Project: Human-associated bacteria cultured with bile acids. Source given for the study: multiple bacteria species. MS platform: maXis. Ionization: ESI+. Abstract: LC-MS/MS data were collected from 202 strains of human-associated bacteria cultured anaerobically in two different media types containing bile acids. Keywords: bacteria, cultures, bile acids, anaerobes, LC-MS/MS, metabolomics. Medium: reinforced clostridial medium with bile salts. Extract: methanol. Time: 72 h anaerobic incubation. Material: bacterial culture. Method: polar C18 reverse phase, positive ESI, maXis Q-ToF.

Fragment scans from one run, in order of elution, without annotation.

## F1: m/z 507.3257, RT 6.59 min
507.3266/100
505.3406/7
505.1398/6
504.3597/6
489.3003/9
487.2285/5
447.2577/6
437.2594/5
436.4661/12
401.1346/11
352.1775/7
347.7902/7
311.3026/7
304.9741/7
302.8237/8
293.1570/7
280.0148/5
186.9126/4
184.9816/4
175.0375/7
123.0423/6
121.0275/7

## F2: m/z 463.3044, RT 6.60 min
463.2994/100
461.3271/7
423.3253/5
346.2416/5
345.2366/5
321.2071/11
305.2106/4
281.8387/7
259.1140/6
243.1228/9
226.9508/4
224.0662/10
204.1472/5
200.1038/5
199.0949/8
184.8909/9
177.1251/6
128.9572/7
127.0345/7
125.0220/6
109.0982/7

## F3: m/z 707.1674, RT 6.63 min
707.1714/100
679.1530/38
678.1500/14
678.0718/10
666.1605/12
648.1447/12
593.1598/14
581.2882/13
522.1427/12
521.1420/13
368.8900/15
326.8985/10
324.9618/10
317.1950/11
310.8333/9
302.8054/9
242.9347/11
218.9236/13
197.0337/10
184.0746/10
174.9729/10
114.0902/11

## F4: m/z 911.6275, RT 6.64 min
911.6315/100
897.2282/10
832.6097/8
709.1581/9
618.7656/9
617.1654/13
616.1989/12
616.1658/11
600.1587/9
547.1974/9
528.9304/10
498.9063/9
462.3124/11
406.8895/10
404.9229/11
370.8077/9
320.8651/12
317.2191/20
311.1339/9
279.2300/9
226.9503/15
207.9980/8

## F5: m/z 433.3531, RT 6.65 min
431.3326/9
430.3201/25
363.2570/6
295.2012/12
265.1105/5
243.0825/8
226.9512/56
185.8930/8
184.8905/21
182.9938/16
161.1789/9
158.9642/75
132.0954/10
111.1187/17
109.0991/11
103.0457/10
90.9766/100

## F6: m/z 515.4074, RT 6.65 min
512.5020/7
501.3531/7
498.3057/6
482.3006/6
305.1736/5
297.2415/6
262.8625/12
256.2672/20
252.9707/5
243.8448/5
221.0039/4
211.1308/6
203.1143/5
184.8846/14
128.9513/7
117.0901/6
106.0887/6
101.0621/6
83.0606/100

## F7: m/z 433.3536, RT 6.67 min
431.4521/6
431.3153/7
430.9358/8
430.3812/6
430.3256/6
398.2668/8
397.9835/7
378.1942/7
306.2114/8
252.8799/6
229.9518/6
226.9538/36
184.8934/44
158.9633/73
128.9493/6
121.0622/6
109.1023/6
97.0218/8
95.0849/8
90.9769/100
83.0504/9
75.0695/7

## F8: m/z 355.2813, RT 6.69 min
355.2804/100
312.3331/5
303.8604/5
300.0650/6
297.2592/5
274.0872/8
257.0330/4
221.0491/5
184.8912/10
173.1022/7
163.1431/5
147.1180/8
145.1018/5
143.0869/3
131.0521/5
119.0504/8
111.0790/5
99.0256/3
96.9900/7
95.0155/3
90.9797/3
77.0045/12

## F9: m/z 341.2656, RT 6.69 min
341.2665/100
305.3167/18
301.1756/7
251.2364/7
250.0081/9
217.0850/8
177.1346/7
166.1652/6
151.1374/10
139.1128/13
115.1293/14
111.0804/10
109.1029/20
107.0865/9
101.0946/12
99.0848/14
98.0971/6
97.1039/12
97.0835/9
94.0708/10
83.0840/9
81.0684/10

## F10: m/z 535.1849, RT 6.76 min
532.3875/19
493.2654/10
465.1307/5
454.8557/4
397.1880/6
375.1868/6
369.3497/5
352.8371/9
352.0739/7
350.0426/6
332.2269/14
331.2199/100
282.2774/9
257.2652/8
256.2627/27
212.1042/6
158.9638/5
148.9862/9
128.9529/11
123.1065/7

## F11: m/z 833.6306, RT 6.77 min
833.6314/35
831.6790/5
801.1516/7
771.1719/6
762.0976/5
738.8306/5
561.0981/4
559.3104/5
498.7456/5
472.7560/4
430.9141/7
386.9645/5
332.7697/7
253.2018/5
226.9508/20
200.9503/5
184.0722/100
158.9639/5
146.9801/5
86.0964/7

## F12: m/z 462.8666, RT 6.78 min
443.3631/8
356.0669/10
355.0616/18
301.1047/9
301.0703/15
300.0588/31
299.0616/100
297.0812/10
285.0069/20
281.0507/27
258.8885/10
229.0274/10
228.0228/8
226.9535/11
225.0434/46
223.0632/91
207.0308/27
200.9498/8
179.0692/8
167.0554/28
149.0444/10
99.0433/13

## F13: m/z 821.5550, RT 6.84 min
821.5521/100
748.8577/12
720.1285/9
646.4463/10
635.7245/9
621.2483/9
621.0712/10
501.1527/11
500.1538/8
436.8810/9
431.2832/19
425.1363/10
410.1532/9
378.9197/10
336.9358/12
333.1619/10
279.1161/11
274.9493/8
241.9105/11
226.9517/17
184.0710/55
90.9771/21

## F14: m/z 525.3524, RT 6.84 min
525.3493/100
523.5829/7
523.4037/8
522.5547/8
454.9784/8
389.2230/7
367.7729/8
333.0303/8
323.1523/8
322.9765/11
320.8645/9
318.8917/9
296.2552/15
294.8909/7
283.2620/6
268.8935/7
252.8767/14
199.1319/9
184.8924/13
137.1301/7
134.0161/9
128.9473/7

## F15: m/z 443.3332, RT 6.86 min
443.3369/100
441.2936/6
389.3112/4
385.3115/8
373.2769/7
333.0195/3
305.0743/5
303.8633/4
302.8606/8
285.8391/7
262.0273/8
229.0850/7
227.1814/5
198.9500/4
184.8902/8
183.0690/5
149.0279/7
148.1024/4
128.9573/16
80.9470/6

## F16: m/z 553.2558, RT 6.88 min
553.2550/100
551.3444/3
550.6292/15
550.5520/2
544.3306/3
470.2069/3
420.1918/3
419.1818/7
349.2096/2
325.2772/4
288.1934/2
287.1964/2
283.2702/3
283.0066/3
227.1215/2
223.0295/2
216.9366/3
189.1639/3
185.8892/2
147.0093/3
128.9538/3
91.0578/2

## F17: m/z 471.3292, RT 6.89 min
471.3274/100
469.2671/5
469.2281/9
407.1938/7
399.2843/9
353.1993/11
348.3061/8
336.9264/5
246.0391/11
240.2328/7
206.0899/13
202.8974/6
200.9514/56
128.9511/13

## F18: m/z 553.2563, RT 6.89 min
553.2575/100
551.6362/15
550.6271/14
505.2245/4
477.2671/4
437.2603/3
420.1820/5
419.1830/14
405.1706/3
311.2933/3
309.9382/4
300.2343/3
300.0627/3
284.0970/4
268.2958/3
226.9479/5
216.9199/3
210.0514/3
184.8902/3
98.9831/3
97.1004/4
90.9786/3

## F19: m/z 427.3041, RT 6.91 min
427.3018/100
425.3363/6
425.2860/5
411.1406/4
388.1780/4
358.0141/5
357.1486/5
352.1756/6
301.1364/4
291.0930/5
256.9649/4
244.1041/6
226.9532/32
185.8922/3
184.8864/5
167.1019/10
158.9646/31
156.9876/4
151.0238/6
121.0824/5
96.0894/5
90.9755/48

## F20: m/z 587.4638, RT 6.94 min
585.8688/7
544.2672/6
527.4069/6
453.2541/7
349.0825/7
334.9213/5
286.0094/6
270.0145/7
250.1779/7
249.9269/6
242.8475/6
226.9500/6
226.8950/9
218.9165/5
216.9271/5
200.9511/16
184.8909/7
148.9770/5
109.0997/5
104.0732/5
83.0822/6
83.0602/100

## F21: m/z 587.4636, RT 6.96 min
527.3895/11
169.0096/4
158.9650/7
83.0600/100

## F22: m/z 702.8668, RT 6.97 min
679.1564/6
678.1486/15
677.1508/5
648.1415/5
632.1699/6
577.1101/4
570.2012/4
521.1310/5
497.0344/5
430.9174/5
364.9348/5
362.9253/14
294.9361/4
226.9517/100
158.9632/20
90.9761/20

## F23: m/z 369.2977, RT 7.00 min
369.3028/100
297.7205/6
295.1844/7
284.2950/5
241.0429/8
225.1502/9
211.1472/7
197.0773/8
185.8816/8
179.0669/11
177.0139/11
164.9224/5
143.0849/7
132.9875/11
132.1026/10
128.9496/7
106.0859/11

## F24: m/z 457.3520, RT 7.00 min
457.3515/100
455.3362/10
455.2769/5
438.2396/4
436.2346/6
351.1203/4
341.1166/3
316.1599/3
315.1569/3
298.7149/3
254.9773/3
252.9725/4
252.8802/3
224.9351/3
186.8875/3
184.8868/27
144.0877/4
120.9820/3
82.9434/3

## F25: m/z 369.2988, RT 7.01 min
369.2995/100
367.3718/7
328.2262/7
311.2877/7
285.0132/5
283.0295/6
267.0002/6
235.1322/7
232.9828/9
184.8891/18
181.0799/12
175.0358/7
173.0787/9
147.0618/6
137.0533/8
135.1134/6
132.0977/7
93.0678/8
86.0946/12
86.0622/11

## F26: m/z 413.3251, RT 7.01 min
413.3251/100
347.0857/6
334.2791/4
310.3006/7
289.2850/6
287.1003/7
261.2050/9
246.0647/8
194.1201/5
175.9587/7
119.0828/6
107.9592/8
107.0856/7
80.9500/9

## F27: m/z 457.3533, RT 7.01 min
457.3511/100
455.3411/16
455.2955/9
438.2366/5
437.2249/4
436.2317/7
415.2770/3
382.3395/4
325.1377/6
321.1369/5
315.1655/5
315.0789/5
250.9536/6
185.8893/5
184.8892/39
182.8927/7
166.0845/6
165.9118/4
82.9434/5
